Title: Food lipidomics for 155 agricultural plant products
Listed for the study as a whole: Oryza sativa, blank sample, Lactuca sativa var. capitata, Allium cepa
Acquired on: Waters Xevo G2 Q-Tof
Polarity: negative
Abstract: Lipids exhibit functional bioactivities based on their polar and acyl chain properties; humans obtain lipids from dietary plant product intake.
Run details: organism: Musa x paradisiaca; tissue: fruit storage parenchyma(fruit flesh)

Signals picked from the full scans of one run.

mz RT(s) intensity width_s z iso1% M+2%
693.4524 254 3.2e2 11 - - -
142.8807 254 2.8e2 4 - - -
815.4468 254 2.1e2 4 - - -
842.5682 255 4.4e2 8 1 39 -
1586.1195 255 3.9e2 7 - - -
688.5044 255 3.4e2 6 - - -
855.5228 255 2.7e2 4 - - -
698.4845 255 2.3e2 6 - - -
776.5507 256 4.6e2 6 - - -
929.5689 256 2.8e2 6 - - -
695.4679 257 4.9e2 8 - - -
831.5821 257 2.7e2 6 - - -
1002.6449 258 2.9e2 6 - - -
1078.6211 259 4.8e2 5 - - -
1016.6040 259 4.7e2 4 - - -
299.2034 259 2.6e2 12 - - -
195.8131 260 3.5e2 5 - - -
697.4825 260 3.2e2 5 - - -
1035.5659 260 2.4e2 4 - - -
754.5806 260 4.4e2 5 - - -
871.5500 260 2.3e2 4 - - -
808.5183 260 2.0e2 4 - - -
121.0422 261 2.8e2 10 - - -
672.4576 261 2.3e2 4 - - -
299.1976 261 3.6e2 3 - - -
322.7155 261 3.4e2 11 - - -
134.8976 261 2.4e2 4 - - -
991.6488 262 6.6e2 4 - - -
982.6253 262 5.4e2 7 - - -
219.8461 262 3.9e2 4 - - -
824.5466 262 3.0e2 4 - - -
120.0574 262 2.8e2 2 - - -
916.5416 262 5.8e2 6 1 43 -
133.0141 262 4.7e2 3 - - -
824.5738 262 2.4e2 6 - - -
954.4519 262 2.0e2 3 - - -
712.4945 263 4.0e2 3 - - -
139.0063 263 3.2e2 2 - - -
136.0509 263 2.6e2 3 - - -
159.9782 263 2.6e2 2 - - -
713.5204 263 3.8e2 7 - - -
846.5853 263 2.7e2 3 - - -
776.5338 263 4.7e2 1 - - -
841.5728 263 4.5e2 7 - - -
115.0011 264 4.0e2 2 - - -
485.2741 264 2.0e2 2 - - -
791.5232 264 5.7e2 3 - - -
696.4714 264 3.0e2 3 - - -
728.5127 264 6.0e2 2 - - -
880.5448 264 5.2e2 1 - - -
854.5828 264 5.1e2 1 - - -
896.5715 264 3.4e2 1 - - -
693.4372 264 3.4e2 2 - - -
742.5405 264 2.4e2 2 - - -
713.4902 264 4.1e2 2 - - -
728.5315 264 3.6e2 2 - - -
199.8052 264 2.9e2 4 - - -
766.5443 265 5.2e2 4 - - -
195.8141 265 3.3e2 3 - - -
1057.6391 265 2.5e2 4 - - -
846.5612 265 6.1e2 16 - - -
767.5468 265 4.7e2 2 - - -
142.8850 265 2.3e2 4 - - -
134.0360 265 3.6e2 3 - - -
322.7147 265 3.4e2 3 - - -
793.5223 265 3.9e2 2 - - -
767.5249 265 3.4e2 1 - - -
1058.6363 265 2.7e2 2 - - -
913.5391 266 6.9e2 1 - - -
320.7133 266 4.6e2 2 - - -
896.5521 266 3.3e2 2 - - -
1061.5760 266 2.4e2 2 - - -
1041.6006 266 6.1e2 2 - - -
1103.6193 266 5.8e2 3 - - -
981.6253 266 5.1e2 3 - - -
943.6384 266 4.3e2 2 - - -
1008.6366 266 2.4e2 3 - - -
699.4959 266 2.0e2 3 - - -
711.9051 266 3.2e2 2 - - -
322.7101 266 2.4e2 5 - - -
698.4845 266 2.1e2 3 - - -
1007.6462 266 6.5e2 4 - - -
712.4091 266 4.7e2 1 - - -
790.5158 266 4.3e2 2 - - -
776.5496 267 3.2e2 2 - - -
1028.6690 267 2.3e2 6 - - -
845.5624 267 6.0e2 4 - - -
843.5517 267 5.7e2 1 - - -
714.5083 267 5.7e2 4 - - -
827.5825 267 5.1e2 4 - - -
1043.5783 267 3.1e2 1 - - -
939.5553 267 4.8e2 2 - - -
794.5367 267 6.8e2 2 - - -
693.4552 267 4.5e2 4 - - -
1104.6198 267 4.4e2 4 - - -
847.5825 267 2.7e2 2 - - -
1057.6484 267 2.6e2 3 - - -
671.4578 268 6.7e2 3 - - -
1032.6529 268 2.6e2 3 - - -
846.5786 268 2.4e2 8 - - -
1016.6529 268 2.1e2 3 - - -
940.5455 268 2.1e2 3 - - -
669.4439 268 4.4e2 10 - - -
822.5545 268 4.3e2 2 - - -
107.0239 268 2.5e2 11 - - -
1477.0974 268 2.1e2 4 - - -
856.5252 268 4.9e2 2 - - -
1015.6671 268 3.7e2 3 - - -
821.5655 269 6.8e2 6 - - -
517.3958 269 7.2e2 6 - - -
187.9456 270 3.5e2 2 - - -
219.9520 270 2.8e2 5 - - -
872.5807 271 7.2e2 7 - - -
948.4566 271 5.2e2 6 - - -
918.5561 271 4.1e2 9 - - -
884.6073 271 2.5e2 7 - - -
299.2012 272 4.9e2 7 - - -
927.5792 272 3.0e2 6 - - -
873.5690 272 2.9e2 9 - - -
855.6129 272 2.6e2 5 - - -
221.8411 274 4.9e2 6 - - -
322.7171 274 3.7e2 7 - - -
696.4654 275 4.1e2 6 - - -
931.4221 275 2.1e2 3 - - -
744.5403 276 3.8e2 2 - - -
820.5526 276 6.6e2 3 - - -
833.5969 276 6.3e2 2 - - -
159.9748 276 4.0e2 3 - - -
944.5684 276 3.0e2 4 - - -
191.0202 276 2.9e2 2 - - -
197.8098 276 6.4e2 5 - - -
795.5661 277 4.6e2 2 - - -
1016.6696 277 3.8e2 1 - - -
255.8274 277 2.6e2 2 - - -
148.0504 277 2.5e2 7 - - -
199.8047 277 4.5e2 2 - - -
711.4007 277 3.8e2 6 - - -
714.4973 277 2.5e2 3 - - -
819.5673 277 5.0e2 4 - - -
856.5335 277 3.4e2 3 - - -
101.9311 277 3.1e2 1 - - -
754.5398 277 2.7e2 2 - - -
324.7144 277 3.6e2 2 - - -
847.5862 278 7.1e2 3 1 49 -
672.4701 278 5.3e2 2 - - -
219.8453 278 5.3e2 2 - - -
146.9625 278 2.2e2 1 - - -
696.4775 278 3.9e2 3 - - -
809.5932 278 5.7e2 3 - - -
918.5378 278 2.0e2 4 1 64 -
299.1988 278 4.9e2 3 - - -
1004.6619 279 6.4e2 1 - - -
693.4435 279 4.2e2 2 - - -
898.5905 279 3.0e2 2 - - -
224.8986 279 2.6e2 2 - - -
197.8061 279 7.2e2 3 - - -
711.8949 279 4.8e2 2 - - -
819.6333 279 2.5e2 2 - - -
798.6054 279 3.9e2 1 - - -
1003.6529 280 3.6e2 3 - - -
825.5529 280 2.1e2 1 - - -
695.4686 280 7.0e2 9 - - -
829.5920 280 6.4e2 4 - - -
768.5602 280 5.3e2 2 - - -
695.5155 280 4.8e2 4 - - -
792.5360 280 3.7e2 2 - - -
818.5508 280 3.7e2 2 - - -
712.4904 280 3.6e2 3 - - -
796.5699 280 2.8e2 2 - - -
844.5965 280 2.0e2 5 - - -
199.8051 280 3.0e2 2 - - -
714.5105 280 2.9e2 2 - - -
803.5692 280 7.2e2 5 - - -
573.4947 280 5.2e2 3 - - -
822.5799 280 4.7e2 4 - - -
869.5860 280 3.5e2 4 - - -
815.5867 280 2.2e2 2 - - -
818.6245 281 6.4e2 2 - - -
791.5513 281 5.4e2 2 - - -
144.8809 281 4.8e2 11 - - -
848.5951 281 4.0e2 1 - - -
257.8177 281 3.9e2 2 - - -
367.3566 281 7.3e2 4 - - -
669.4496 281 6.2e2 10 1 46 -
857.6227 281 2.2e2 2 - - -
819.5384 281 7.3e2 4 - - -
820.5637 281 7.2e2 3 - - -
792.5280 281 3.4e2 3 - - -
1438.8372 281 2.5e2 4 - - -
845.5567 281 2.1e2 4 - - -
696.4966 282 5.3e2 2 - - -
814.5582 282 2.0e2 2 - - -
718.4122 282 4.2e2 2 - - -
199.8030 282 3.4e2 2 - - -
916.5234 282 2.0e2 2 - - -
219.8460 282 4.2e2 3 - - -
107.0232 282 2.9e2 2 - - -
795.5606 282 2.9e2 3 - - -
320.7083 283 5.8e2 1 - - -
930.5974 283 4.1e2 1 - - -
